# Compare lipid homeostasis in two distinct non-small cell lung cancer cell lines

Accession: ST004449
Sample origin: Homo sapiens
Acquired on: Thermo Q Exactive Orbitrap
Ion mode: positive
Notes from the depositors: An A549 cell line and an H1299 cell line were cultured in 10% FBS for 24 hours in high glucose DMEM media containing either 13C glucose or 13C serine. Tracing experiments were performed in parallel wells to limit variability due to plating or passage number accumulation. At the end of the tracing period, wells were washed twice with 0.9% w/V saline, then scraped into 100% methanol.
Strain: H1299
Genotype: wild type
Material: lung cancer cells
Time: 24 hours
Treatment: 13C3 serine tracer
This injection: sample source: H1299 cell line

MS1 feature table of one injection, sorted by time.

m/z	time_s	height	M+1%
931.5302	711	5.5e5	53
804.6104	711	4.7e5	49
909.5489	711	4.3e5	83
872.5274	711	2.3e5	34
786.5192	711	1.7e5	-
713.4978	711	1.7e5	56
563.5026	712	1.4e6	38
845.5902	712	8.6e5	47
823.5309	712	2.5e5	45
926.5742	712	7.1e5	51
787.5214	712	6.6e5	41
567.5275	712	3.3e5	-
762.5634	712	2.4e5	67
662.5114	712	1.8e5	53
764.5695	713	3.1e5	55
524.8516	713	1.8e5	-
1251.7452	713	2.9e5	-
533.8565	713	1.7e5	67
1227.7568	714	7.1e5	62
862.6248	714	6.8e5	56
581.3075	714	1.9e5	-
605.3761	714	1.3e6	62
844.6137	714	4.9e5	72
616.3671	714	2.0e5	83
705.5533	714	1.5e5	-
1249.7385	715	5.0e5	80
862.5518	715	3.6e5	-
1792.0712	715	2.8e5	108
533.3549	715	2.5e5	47
524.3498	715	2.1e5	39
923.5037	715	5.4e5	50
696.5416	715	1.6e5	-
626.3753	715	1.5e5	-
636.3632	715	1.5e5	70
797.5295	716	8.2e5	51
775.5474	716	7.0e5	55
929.5117	716	5.7e5	63
838.5406	716	4.6e5	-
702.5062	716	4.3e5	55
714.5505	716	1.9e5	-
750.6962	716	2.1e5	-
792.5742	717	4.4e5	47
749.5151	717	2.3e5	60
752.5381	717	1.7e5	-
654.5295	718	1.0e6	45
837.5372	718	9.5e5	-
834.5279	718	2.1e5	-
748.5108	718	1.7e5	-
694.5218	718	1.0e6	55
775.5250	718	8.8e5	40
751.5215	718	5.6e5	-
748.5479	718	1.8e5	55
774.5722	719	9.0e5	52
779.5269	719	3.0e5	-
638.4747	719	2.4e5	42
810.5282	719	2.1e5	-
716.4620	719	1.8e5	50
823.5479	719	1.5e5	-
815.5440	719	1.5e5	-
854.6463	720	4.6e5	-
893.6083	720	2.3e5	48
513.5365	720	4.4e5	31
802.5197	720	2.9e5	-
866.5741	720	2.9e5	48
1198.7866	720	1.5e5	86
837.6416	721	9.4e5	54
871.5298	721	4.0e5	53
849.5480	721	3.6e5	-
876.6285	721	2.4e5	-
907.6898	721	2.3e5	63
531.5470	721	2.0e5	-
778.5046	721	1.5e5	42
740.5474	721	1.5e6	40
861.5481	721	6.5e5	-
883.5303	721	6.0e5	59
848.6084	721	5.5e5	57
567.5277	721	5.5e5	-
878.5748	721	5.1e5	54
784.5118	721	2.9e5	-
863.5537	721	1.6e5	28
613.2707	722	5.0e5	22
870.5903	722	3.9e5	43
790.5575	722	1.7e5	-
811.5324	722	1.5e6	47
928.5899	722	4.3e5	55
523.4713	722	2.0e5	-
734.5682	722	1.9e5	37
828.5589	723	5.3e5	55
800.5789	723	3.0e5	-
911.5636	723	4.4e5	60
826.5949	723	2.6e5	-
855.4959	723	2.1e5	-
651.5338	724	1.0e6	48
933.5453	724	3.4e5	52
679.4480	724	1.7e5	-
696.4748	725	1.8e5	49
1065.7031	725	1.4e6	75
757.5369	725	4.1e5	44
650.5104	725	2.5e5	42
748.5698	725	2.0e5	43
1047.6927	725	1.5e5	71
709.6082	726	1.3e6	-
789.5368	726	9.7e5	-
873.5476	726	6.4e5	58
895.5292	726	4.3e5	48
524.3493	726	2.8e5	66
788.5340	726	2.8e5	-
738.5630	726	1.8e5	51
533.8566	726	1.5e5	81
1054.7083	726	2.8e5	-
1016.7256	727	3.0e5	-
890.5739	727	4.7e5	52
786.5273	727	2.6e5	-
529.5643	727	2.5e5	44
845.5523	727	2.3e5	-
533.3548	727	2.3e5	54
739.5220	728	6.1e5	-
844.6130	728	5.2e5	49
777.5367	728	3.7e5	-
585.5232	728	2.4e5	43
649.4005	728	2.2e5	51
805.5408	728	2.0e5	-
708.5525	728	1.7e5	-
550.4905	728	1.6e5	-
668.4643	728	1.6e5	58
862.6236	729	8.6e5	59
712.5256	729	6.3e5	39
1015.7218	729	5.7e5	-
1032.7267	729	5.4e5	-
538.5184	729	4.5e5	39
790.5401	729	4.0e5	-
750.5624	729	1.8e5	64
762.5720	729	1.6e5	-
547.5749	729	1.5e5	-
1017.7291	729	1.5e5	-
520.5079	729	8.4e5	41
800.5876	729	6.9e5	55
787.5307	729	3.9e5	-
1062.6323	729	3.3e5	54
710.5100	729	2.0e5	55
597.5185	729	2.0e5	-
804.6102	729	1.5e5	37
729.5249	730	5.5e5	24
857.0227	730	1.5e5	-
518.4924	730	2.5e5	37
737.5149	730	2.5e5	56
736.5109	730	1.9e5	-
555.2922	730	1.5e5	-
680.5450	731	1.4e6	51
720.5370	731	5.8e5	62
745.4981	731	2.0e5	44
878.6183	731	1.9e5	-
1697.0752	731	6.3e5	44
664.4905	731	5.9e5	46
840.5565	731	5.9e5	44
549.4870	731	4.5e5	-
1408.0373	731	2.4e5	70
536.5030	731	1.9e5	-
1674.0896	732	4.3e5	100
742.4771	732	1.8e5	-
740.5254	732	2.6e5	-
972.7336	732	1.7e5	-
1696.0708	733	6.5e5	-
875.5041	733	4.6e5	48
716.5204	733	3.4e5	-
795.5563	733	3.1e5	39
881.5116	733	4.9e5	47
826.5944	733	2.7e5	63
916.5905	733	2.6e5	80
948.3291	733	2.5e5	43
721.5841	733	2.1e5	58
622.4796	733	1.8e5	-
789.5901	733	1.7e5	-
948.0252	733	1.5e5	79
1699.0821	733	1.5e5	-
639.5337	734	8.1e5	48
899.5632	734	3.7e5	53
799.5840	734	1.9e5	-
802.5383	734	1.7e5	53
658.5243	734	4.3e5	44
789.4697	734	3.4e5	74
1602.0787	734	2.2e5	93
921.5453	734	1.7e5	-
662.4749	735	4.6e5	56
788.5874	735	3.5e5	-
679.4478	735	2.7e5	62
960.5313	735	9.1e5	108
736.4900	735	5.4e5	61
690.5061	735	4.1e5	-
611.5388	735	3.7e5	43
971.5222	735	2.6e5	83
699.2446	735	2.5e5	51
1466.9088	735	2.4e5	77
1285.8122	735	2.0e5	53
1245.8182	735	1.9e5	69
981.5363	735	1.7e5	-
809.5004	735	1.5e5	-
1263.8293	736	9.7e5	76
871.5684	736	3.3e5	74
982.5133	736	2.1e5	92
810.6809	736	1.6e5	75
790.2467	736	9.9e5	64
785.5122	736	8.7e5	-
784.5091	736	5.8e5	-
630.6166	736	1.6e5	-
676.5263	736	1.6e5	-
711.5400	737	1.0e6	35
802.5942	737	3.8e5	57
1515.0664	737	1.6e5	-
786.5142	738	5.2e5	-
738.6455	738	3.1e5	-
1468.9151	738	1.8e5	52
628.3650	738	1.6e5	-
793.4957	738	1.4e5	-
736.5840	738	3.6e5	58
644.4693	738	1.8e5	38
594.4847	739	1.1e6	36
719.5686	739	7.8e5	46
901.5195	739	2.9e5	51
787.4877	739	2.6e5	-
1749.1044	739	2.0e5	-
581.3072	739	1.6e5	-
852.5527	740	1.3e6	43
513.5363	740	8.6e5	44
752.5782	740	4.6e5	65
627.3610	740	2.4e5	-
692.5925	740	8.2e5	-
531.5468	740	5.3e5	42
1628.0930	740	3.9e5	76
674.5830	740	3.8e5	-
720.5889	740	2.9e5	-
907.5280	740	2.8e5	54
1726.1206	740	2.0e5	85
714.5755	740	1.8e5	-
875.5638	740	1.7e5	-
718.5807	741	2.2e5	-
598.4858	741	2.1e5	-
719.5853	741	1.7e5	-
1748.1027	741	1.6e5	-
897.6212	741	1.3e6	56
902.5761	741	7.8e5	52
809.6825	741	1.5e5	-
814.6026	742	9.8e5	47
668.5448	742	7.0e5	43
615.5339	742	5.1e5	-
686.5555	742	1.4e6	42
691.5101	742	2.0e5	-
1050.6925	742	1.5e5	-
933.5459	743	7.2e5	49
565.5182	743	5.6e5	43
714.5044	743	5.1e5	53
799.5843	743	2.8e5	-
800.5184	743	2.8e5	63
900.5798	743	2.2e5	-
1460.0689	743	1.9e5	78
768.4930	743	1.8e5	45
817.5598	743	1.7e5	-
1651.0859	743	1.6e5	-
623.5349	743	6.1e5	44
915.5848	743	1.6e5	-
538.5184	744	1.0e6	52
794.5523	744	9.1e5	53
832.5700	744	6.8e5	-
742.5371	744	5.0e5	-
620.5014	744	3.2e5	48
734.5500	744	2.9e5	-
1750.1199	744	1.6e5	121
1771.1651	744	1.5e5	107
728.5217	745	1.1e6	-
522.5146	745	7.3e5	29
1028.6993	745	3.6e5	43
540.5251	745	3.3e5	-
857.5725	745	3.1e5	-
717.5252	745	2.2e5	-
663.4524	745	1.9e5	37
697.5527	745	1.7e5	-
589.4599	745	4.7e5	-
869.5527	745	3.1e5	53
1652.0946	745	3.0e5	-
537.5236	745	1.8e5	-
893.8668	745	1.7e5	-
649.4004	745	1.5e5	-
553.3890	746	9.7e5	40
583.3235	746	6.3e5	-
636.4950	746	5.1e5	45
603.2920	746	3.3e5	42
736.5267	746	1.8e5	-
682.5613	746	1.5e5	-
662.5109	746	1.0e6	47
925.5193	746	5.4e5	-
1678.1101	746	4.4e5	64
1026.6929	746	4.1e5	79
775.5473	746	3.4e5	-
761.2004	746	2.3e5	59
1676.1004	746	1.8e5	134
797.5301	746	1.7e5	-
1774.1197	747	7.8e5	123
1796.1031	747	4.5e5	115
907.0382	747	2.6e5	-
590.4635	747	1.6e5	-
1692.1303	747	1.5e5	-
534.4161	747	1.5e5	-
601.4857	747	3.4e5	-
760.2005	747	2.8e5	-
736.4902	747	2.6e5	-
584.3273	747	1.9e5	-
1093.8888	747	1.6e5	-
909.9200	747	1.4e5	-
807.5803	748	5.5e5	-
708.5530	748	4.1e5	59
926.5213	748	3.2e5	-
518.4490	748	1.6e5	-
672.5396	748	5.1e5	41
1702.1142	748	2.5e5	-
1726.1110	748	2.2e5	69
1680.1198	748	1.8e5	-
714.5423	748	1.7e5	-
911.5514	749	9.9e5	-
814.5613	749	8.2e5	-
619.5595	749	4.5e5	-
833.5729	749	3.1e5	-
776.5196	749	2.8e5	48
852.7910	749	2.8e5	-
906.9103	749	1.5e5	86
931.5275	749	2.3e5	72
749.5510	749	1.6e5	-
531.4617	749	1.6e5	-
565.5659	749	1.5e5	-
715.5741	750	1.5e6	27
517.4456	750	5.4e5	-
686.5096	750	2.7e5	38
736.5848	750	2.6e5	64
850.7848	751	1.4e6	55
693.5772	751	9.3e5	39
698.5560	751	6.6e5	59
712.4907	751	6.3e5	52
861.5347	751	5.7e5	53
716.5646	751	4.5e5	61
823.5683	751	3.5e5	49
1038.6928	751	3.1e5	52
738.5437	751	2.7e5	57
918.6057	751	2.4e5	-
649.5505	751	2.0e5	-
623.5755	751	2.0e5	-
858.5258	751	1.6e5	-
956.8624	751	1.5e5	-
774.5647	751	1.5e5	-
1703.1172	751	1.5e5	-
563.5393	751	6.0e5	32
895.8735	751	1.8e5	57
873.6218	752	1.2e6	47
814.6032	752	4.4e5	-
700.2336	752	1.9e5	72
878.5773	752	1.4e6	56
851.5638	752	7.6e5	47
807.5620	752	5.4e5	-
873.5457	752	4.8e5	48
615.5342	752	4.6e5	56
748.5482	752	3.9e5	-
810.5250	752	3.5e5	-
820.5688	752	3.0e5	-
881.8265	752	2.7e5	-
701.4263	752	1.7e5	-
860.5325	752	1.7e5	-
750.5643	753	4.4e5	57
777.6108	753	3.7e5	50
835.5304	753	2.9e5	-
869.5930	753	2.4e5	-
826.5352	753	7.8e5	53
547.4022	753	5.5e5	41
505.5313	753	3.4e5	40
814.5491	754	1.4e6	-
935.5615	754	8.9e5	60
721.5467	754	5.1e5	-
834.5252	754	2.6e5	-
679.5651	754	1.0e6	44
811.5287	754	4.6e5	-
956.6217	754	4.5e5	56
831.5552	754	4.4e5	-
569.3838	754	4.1e5	-
961.5773	754	2.4e5	65
778.5952	754	2.1e5	-
939.5951	755	4.0e5	72
521.3807	755	3.3e5	42
827.5576	755	3.0e5	-
1092.8867	755	1.6e5	-
799.5467	755	1.5e5	-
928.5923	755	6.1e5	50
888.6400	755	1.9e5	75
830.5517	756	8.4e5	-
741.5196	756	6.3e5	21
801.5348	756	3.0e5	-
784.5841	756	2.7e5	50
876.8007	756	1.7e5	-
923.6373	756	7.7e5	65
691.5741	756	4.2e5	43
641.9343	756	2.1e5	-
712.5264	756	1.6e5	62
645.5746	756	1.6e5	-
688.5273	757	7.9e5	46
